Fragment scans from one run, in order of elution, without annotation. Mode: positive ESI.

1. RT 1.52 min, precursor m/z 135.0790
135.079:100 94.053:92 93.045:89 84.032:12 95.061:4 83.025:3 56.038:2 108.069:2

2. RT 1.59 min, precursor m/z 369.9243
250.938:100 232.928:50 199.045:48 339.201:32 84.960:25 222.943:23 204.933:22 362.219:18 181.035:18 234.961:18 364.918:13 176.938:12 218.984:12 194.949:11

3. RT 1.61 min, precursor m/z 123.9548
119.019:100 101.026:39 82.929:31 100.939:30 119.036:29 123.955:27 118.950:20 100.025:12 118.035:10 84.081:8 105.004:6 56.966:6 84.960:4 114.040:3

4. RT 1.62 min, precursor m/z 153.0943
130.017:100 102.022:46 148.027:43 107.001:37 120.033:36 125.011:19 108.961:10 88.991:6 129.020:3 112.006:3 84.081:3 100.025:3 118.035:2

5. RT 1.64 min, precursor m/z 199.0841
84.960:100 120.981:60 102.971:47 138.991:13 178.971:11 199.084:8 150.976:8 188.955:7 160.961:6 56.966:5 132.966:4

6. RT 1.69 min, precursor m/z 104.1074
88.076:100 70.066:69 61.085:32 60.082:18 88.048:12 59.069:5 87.064:4 77.006:3 58.066:3

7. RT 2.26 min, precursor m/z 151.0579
105.057:100 134.035:92 57.054:61 56.050:56 104.053:33 61.011:29 103.059:28 151.062:22 62.015:17 102.055:13 88.030:8 133.032:7 62.011:6 75.064:5

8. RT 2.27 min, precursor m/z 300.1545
152.057:100 70.066:16 157.097:12 168.051:8 185.092:6 213.123:4 116.071:3 300.156:3 153.040:2

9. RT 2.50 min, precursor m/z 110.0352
87.005:100 105.004:86 110.035:42 100.025:39 96.010:33 68.936:12 68.943:11 85.007:9 82.066:8 55.030:8

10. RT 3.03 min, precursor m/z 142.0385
70.066:100 131.974:30 113.964:29 72.938:13 90.948:11 108.958:10 96.081:5 56.943:4

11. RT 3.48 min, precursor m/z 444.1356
176.057:100 194.067:43 108.056:14 320.098:14 260.972:7 103.964:7

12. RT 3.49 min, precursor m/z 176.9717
160.075:100 132.081:10 132.044:5 121.149:4 120.970:3

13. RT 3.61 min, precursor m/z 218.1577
72.082:100 73.085:56 218.159:15 70.066:6 55.055:5 118.086:4 172.152:3 119.090:3 130.949:3 56.058:3 66.047:2

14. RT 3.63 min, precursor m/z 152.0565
152.057:100 107.960:11 121.141:4 136.947:4

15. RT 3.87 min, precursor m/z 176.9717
160.076:100 132.081:10 132.045:6 146.962:3 118.066:2 100.096:2 116.023:2

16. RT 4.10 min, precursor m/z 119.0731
119.073:100 91.055:9 85.008:9 73.085:9 76.984:8

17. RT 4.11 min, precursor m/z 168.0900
120.081:100 122.088:78 121.084:26 168.092:9 133.055:5 103.054:3 151.065:3 105.061:3

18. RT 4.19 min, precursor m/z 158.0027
125.003:100 97.008:22 106.992:15 87.100:3 137.937:3

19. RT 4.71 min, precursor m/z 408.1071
208.003:100 232.002:35 290.044:24 189.992:19 250.014:14 180.008:13 90.948:8 92.013:7 123.945:7 59.903:6 87.950:6 144.994:5

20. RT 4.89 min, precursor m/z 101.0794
55.055:100 59.050:33 83.050:20 101.079:15 53.039:2

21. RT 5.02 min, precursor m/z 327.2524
57.071:100 327.253:45 127.112:30 70.066:20 214.126:14 213.124:14 109.101:12 67.055:11 71.069:8 79.929:7 317.904:7 275.735:6

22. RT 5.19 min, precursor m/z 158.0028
125.003:100 97.008:38 106.992:17 86.097:14 72.929:3 67.983:3 60.002:3 50.077:2

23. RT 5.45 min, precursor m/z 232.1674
72.082:100 86.097:52 73.085:47 87.100:40 186.168:6 55.055:6 133.105:5 132.102:5 56.058:3

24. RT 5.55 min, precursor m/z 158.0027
125.003:100 97.008:28 106.992:16 152.997:3 115.934:3

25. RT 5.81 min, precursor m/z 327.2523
57.071:100 327.253:46 127.112:36 70.066:18 109.102:16 214.128:13 86.097:8 234.737:8 213.125:7 257.918:7 164.896:7 94.913:7 118.127:6

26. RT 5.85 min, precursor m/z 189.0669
147.063:100 146.060:27 145.084:24 119.069:23 171.063:10 118.065:9 144.076:4 143.069:3

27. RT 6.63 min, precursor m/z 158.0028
125.003:100 97.008:34 106.992:17 130.065:3 55.891:3 158.002:3

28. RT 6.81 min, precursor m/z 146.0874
146.088:100 55.935:14 118.967:10 108.959:10 90.948:7 136.953:6 118.065:5 72.938:5 98.115:5 124.126:5 92.014:4 57.060:4

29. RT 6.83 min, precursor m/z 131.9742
86.097:100 90.904:16 122.019:4 108.959:4 126.925:4 125.961:4 121.966:4 99.003:3 69.071:3 113.964:3 72.938:3 108.914:2 62.930:2

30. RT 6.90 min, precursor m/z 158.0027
125.003:100 97.008:32 106.992:17 116.068:3 70.934:3 50.903:2

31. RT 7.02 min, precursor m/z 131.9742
86.097:100 90.904:17 122.019:5 121.966:5 126.924:5 108.914:4 62.930:3 69.071:3 72.938:2 90.948:2 99.004:2

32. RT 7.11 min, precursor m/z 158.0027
125.003:100 97.008:33 106.992:16 130.065:5 57.983:2

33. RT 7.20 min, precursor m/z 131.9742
86.097:100 90.904:17 122.019:9 113.964:6 121.967:5 131.975:5 108.914:4 69.071:4 62.930:4 90.948:4 108.958:3 125.961:3 99.004:3 126.925:3

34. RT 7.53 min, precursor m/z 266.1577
72.082:100 73.085:35 167.090:17 121.084:9 55.055:8 266.159:7 120.081:7 133.863:5 58.965:5 82.052:4

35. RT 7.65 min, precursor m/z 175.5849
153.084:100 98.097:77 159.077:50 162.056:42 130.065:35 162.043:33 70.066:32 111.055:31

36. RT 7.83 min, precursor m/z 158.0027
125.003:100 97.008:34 106.992:18 78.998:3 84.871:3

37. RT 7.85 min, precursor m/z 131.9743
86.097:100 90.904:18 126.924:7 97.010:5 108.958:4 122.020:4 98.008:4 72.081:3 113.964:3 72.938:3 62.930:3 115.123:3 90.948:2 69.071:2

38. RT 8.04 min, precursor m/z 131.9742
86.097:100 90.904:17 122.019:10 126.924:6 97.010:6 98.008:5 121.966:5 69.071:4 90.948:4 108.914:4 99.004:3 89.003:3 72.938:3 80.104:2

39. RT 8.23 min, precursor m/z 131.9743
86.097:100 90.904:21 122.019:12 97.010:10 62.930:5 98.008:5 113.964:5 126.925:4 90.948:4 99.004:4 108.914:4 88.005:4 69.070:4 121.967:3

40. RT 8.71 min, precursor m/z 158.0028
125.003:100 97.008:34 106.992:16 92.014:3 59.994:3 124.131:3

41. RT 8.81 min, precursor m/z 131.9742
86.097:100 90.904:18 122.019:12 126.924:9 113.964:7 108.958:5 99.004:5 131.974:4 121.966:4 72.938:4 97.009:4 62.930:4 92.012:3 93.936:3

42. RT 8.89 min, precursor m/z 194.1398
194.140:100 135.044:12 188.925:10 149.060:8 135.092:3 133.927:3 127.113:3 167.968:3 69.886:3 60.057:2

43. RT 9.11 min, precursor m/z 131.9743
86.097:100 90.904:23 122.019:12 99.004:7 121.966:6 92.011:5 108.915:5 97.009:4 126.924:4 62.930:4 113.964:4 69.071:3 90.948:3 90.115:3

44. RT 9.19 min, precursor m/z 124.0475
96.053:100 124.048:68 95.050:22 55.935:12 83.061:8

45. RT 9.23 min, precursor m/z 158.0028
125.003:100 97.008:29 106.992:16 146.962:3 113.140:3 60.961:2

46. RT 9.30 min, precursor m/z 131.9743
86.097:100 90.904:21 97.010:15 122.019:8 62.930:7 98.008:7 108.914:6 72.938:6 126.925:6 99.004:5 90.948:5 88.005:5 121.966:4 92.010:4

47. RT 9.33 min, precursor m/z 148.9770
121.029:100 65.039:23 93.035:20 111.044:19 121.040:16 125.158:15

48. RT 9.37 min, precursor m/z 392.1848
149.023:100 150.027:67 71.086:15 104.053:9 188.072:9 172.048:8 57.071:8 281.137:7 168.037:7 146.060:6 233.096:6 67.048:6

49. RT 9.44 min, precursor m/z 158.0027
125.003:100 97.008:32 106.992:17 130.066:4 76.942:3 57.027:2

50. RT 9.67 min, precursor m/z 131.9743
86.097:100 90.904:24 97.010:24 122.020:8 126.925:7 98.008:6 108.914:6 69.071:6 88.005:5 62.930:5 90.948:4 99.003:4 108.959:4 72.081:4

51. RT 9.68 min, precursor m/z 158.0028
125.003:100 97.008:39 106.992:17 128.024:3 66.958:3 143.012:3 93.914:3

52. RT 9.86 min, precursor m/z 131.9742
86.097:100 90.903:22 97.010:22 88.005:9 125.962:7 126.924:7 121.967:7 98.007:7 122.019:5 90.949:5 72.082:4 92.010:4 72.938:4 62.930:4

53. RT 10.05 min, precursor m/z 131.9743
86.097:100 90.904:30 108.959:10 126.925:8 122.020:7 121.966:7 62.930:6 113.964:5 98.008:4

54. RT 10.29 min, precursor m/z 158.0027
125.003:100 97.008:34 106.992:12 86.097:3 138.997:3 88.923:2 91.077:2

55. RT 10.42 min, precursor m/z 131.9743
86.097:100 97.010:20 90.904:18 122.020:10 88.005:8 90.948:7 126.925:6 121.966:6 108.914:6 98.008:6 62.930:6 108.959:5 92.012:5 72.081:4

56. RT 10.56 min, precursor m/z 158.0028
125.003:100 97.008:42 106.992:16 90.016:3

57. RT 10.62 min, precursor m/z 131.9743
86.097:100 90.904:25 97.010:19 122.019:13 107.026:10 88.005:9 72.938:9 106.015:8 98.008:8 121.966:7 126.925:6 99.004:6 108.959:5 127.038:4

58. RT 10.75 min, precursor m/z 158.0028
125.003:100 97.008:26 106.992:13 137.987:3 55.039:2

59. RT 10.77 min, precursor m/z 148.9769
121.029:100 121.065:45 65.039:18 107.049:15

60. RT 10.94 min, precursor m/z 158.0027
125.003:100 97.008:32 106.992:13 115.873:3 140.927:3 71.940:2

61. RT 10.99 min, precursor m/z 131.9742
86.097:100 97.010:30 90.904:25 98.008:17 122.020:11 88.005:10 126.924:9 115.965:7 121.966:6 99.004:6 62.930:5 108.958:4 108.914:4 54.064:3

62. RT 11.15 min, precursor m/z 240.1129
223.110:100 240.112:58 92.013:9 84.921:5 69.051:5

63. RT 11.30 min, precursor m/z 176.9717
145.028:100 117.034:36 149.060:21 89.039:10 135.044:7 163.039:5 134.036:3

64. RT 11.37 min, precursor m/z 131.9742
86.097:100 90.904:26 97.010:15 122.019:13 126.925:10 92.011:7 121.966:7 98.007:6 88.005:6 108.914:5 62.930:5 99.004:5 89.002:5 90.948:4

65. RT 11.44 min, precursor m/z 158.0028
125.003:100 97.008:31 106.992:14 143.013:4 99.997:3

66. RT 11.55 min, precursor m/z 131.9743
86.097:100 90.904:41 97.010:28 121.966:12 122.019:11 126.925:10 98.008:9 88.005:8 99.004:7 106.015:6 131.974:6 111.018:5 89.002:5 50.046:3

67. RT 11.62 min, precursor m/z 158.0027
125.003:100 97.008:28 106.992:18 92.013:5 113.997:2 78.998:2

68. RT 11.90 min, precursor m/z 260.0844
213.084:100 179.123:96 87.075:17 178.115:16 214.092:16 260.085:14 216.084:14 129.033:9 103.081:6 60.075:4 162.951:4 256.071:4 103.926:3

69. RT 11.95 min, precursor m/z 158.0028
125.003:100 97.008:32 106.992:15 78.998:3 143.013:3 81.050:3

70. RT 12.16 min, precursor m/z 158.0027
125.003:100 97.008:27 106.992:15 89.017:3

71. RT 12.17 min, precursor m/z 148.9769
121.029:100 65.039:28 111.044:19 121.039:18 125.146:17 52.898:15 62.036:14

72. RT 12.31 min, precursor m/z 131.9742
86.097:100 90.904:33 97.010:31 88.005:16 98.008:11 62.930:11 122.019:10 121.966:8 106.015:8 115.964:6 126.925:6 90.948:5 113.963:5 70.925:4

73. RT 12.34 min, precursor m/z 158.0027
125.003:100 97.008:40 106.992:15 87.093:4 92.010:3 127.888:3 102.864:2

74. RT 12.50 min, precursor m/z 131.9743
86.097:100 90.904:29 97.010:21 98.008:15 122.019:13 121.966:12 88.005:11 126.924:10 62.930:8 99.003:8 106.015:7 108.914:5 72.938:5 125.961:5

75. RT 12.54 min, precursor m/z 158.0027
125.002:100 97.008:38 106.992:15 143.013:3 83.932:3

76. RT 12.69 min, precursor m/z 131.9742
86.097:100 90.904:49 97.010:26 122.019:18 98.008:12 88.005:11 121.966:10 108.914:10 126.924:9 72.082:7 113.964:6 62.930:6 89.002:6 72.938:5

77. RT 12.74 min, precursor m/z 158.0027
125.003:100 97.008:32 106.992:16 128.994:3 130.007:2 71.964:2 77.021:2 50.963:2

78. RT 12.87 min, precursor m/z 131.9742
86.097:100 90.904:37 97.010:36 88.005:19 126.924:12 122.019:12 98.008:11 121.967:10 108.914:10 106.015:8 99.004:7 115.964:6 92.009:6 62.930:6

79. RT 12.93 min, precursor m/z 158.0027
125.003:100 97.008:31 106.992:13 158.002:3 150.950:3 113.060:3 64.032:3

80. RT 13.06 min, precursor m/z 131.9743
86.097:100 90.904:27 97.010:23 122.019:19 88.005:15 98.008:10 126.924:9 62.930:9 99.003:9 121.967:6 118.035:6 125.846:5 112.873:5 74.079:4

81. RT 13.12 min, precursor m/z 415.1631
245.069:100 263.080:94 415.163:58 227.059:34 245.092:9 213.204:8 406.843:7 106.925:7 268.992:7 52.039:5

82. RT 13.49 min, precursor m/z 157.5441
125.003:100 97.008:37 106.992:17 111.864:4 111.089:3 130.065:3 76.956:3 117.836:3

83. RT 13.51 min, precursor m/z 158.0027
125.002:100 97.008:30 106.992:13 130.065:4 82.969:3

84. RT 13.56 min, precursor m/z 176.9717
131.069:100 130.065:14 103.039:8 146.962:2 90.066:2

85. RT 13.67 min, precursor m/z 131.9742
86.097:100 90.904:39 122.019:20 121.966:12 97.010:11 108.914:9 62.930:8 126.924:8 99.003:7 72.938:7 67.884:5 115.851:5

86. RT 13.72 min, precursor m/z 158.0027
125.003:100 97.008:28 106.992:18 140.115:16 98.105:13 70.074:11 69.071:9 122.105:9 81.071:7 94.074:6 55.055:6 96.089:6 97.102:4 82.074:3

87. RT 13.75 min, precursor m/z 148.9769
121.028:100 131.068:61 121.084:37 65.039:28 134.056:19 74.901:16 99.888:15

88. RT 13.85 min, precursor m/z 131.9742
86.097:100 90.904:45 122.019:24 121.966:14 126.925:13 62.930:12 99.004:11 108.914:10 97.010:7 72.938:6 124.875:6 72.960:6

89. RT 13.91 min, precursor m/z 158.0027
125.003:100 97.008:29 106.992:13 143.013:2 149.048:2

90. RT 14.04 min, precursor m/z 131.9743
86.097:100 90.904:43 122.020:15 62.930:13 121.966:10 126.924:8 98.008:8 97.009:8 99.004:7 131.975:7 108.914:7 108.959:6 80.064:5

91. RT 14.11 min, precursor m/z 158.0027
125.003:100 97.008:33 106.992:17 88.740:3 91.594:3 75.803:3 103.646:3 68.204:3

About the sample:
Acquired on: Q Exactive
Run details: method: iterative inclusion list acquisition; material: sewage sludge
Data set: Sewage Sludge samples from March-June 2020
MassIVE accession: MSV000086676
